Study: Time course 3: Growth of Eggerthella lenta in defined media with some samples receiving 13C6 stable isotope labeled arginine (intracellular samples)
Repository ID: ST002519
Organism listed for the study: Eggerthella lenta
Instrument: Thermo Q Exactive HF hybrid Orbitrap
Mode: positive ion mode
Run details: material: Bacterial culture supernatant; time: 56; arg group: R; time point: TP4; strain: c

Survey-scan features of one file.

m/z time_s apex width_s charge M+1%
213.8674 158 3.7e4 3 - -
363.7897 158 3.2e4 4 - -
183.9849 159 1.2e5 10 - -
145.1701 159 3.5e4 3 - -
301.2852 159 3.4e5 13 1 20
103.0867 159 1.6e5 86 - -
116.1435 159 9.0e4 35 - -
214.0586 159 6.9e4 6 - -
213.9744 159 4.3e4 10 - -
110.0602 159 4.1e4 7 - -
167.0897 159 3.9e4 4 - -
72.0713 159 3.7e4 3 - -
72.0724 159 3.6e4 3 - -
214.0671 160 1.9e5 7 - -
184.9895 160 9.0e4 4 - -
348.3109 160 7.2e4 5 - -
214.0439 160 4.6e4 11 - -
198.1598 160 4.1e4 12 - -
156.1498 160 3.6e4 3 - -
198.2366 160 3.5e4 8 - -
144.9919 160 3.4e4 10 - -
100.0393 160 3.3e4 9 - -
302.9160 160 3.1e4 9 - -
200.1849 160 3.1e4 10 - -
214.0350 161 2.4e5 6 - -
160.9646 161 2.2e5 25 - -
215.1051 161 9.9e4 12 - -
198.1961 161 9.5e4 28 - -
176.1437 161 5.4e4 74 - -
212.1649 161 4.5e4 11 - -
151.0966 161 4.2e4 15 - -
183.9621 161 3.4e4 11 - -
196.1213 162 5.6e4 3 - -
182.9417 162 4.9e4 4 - -
327.3371 162 4.7e4 3 - -
494.8124 162 4.5e4 5 - -
184.1336 162 4.2e4 31 - -
318.2638 162 4.1e4 18 - -
80.0496 162 3.9e4 13 - -
440.8358 162 3.9e4 4 - -
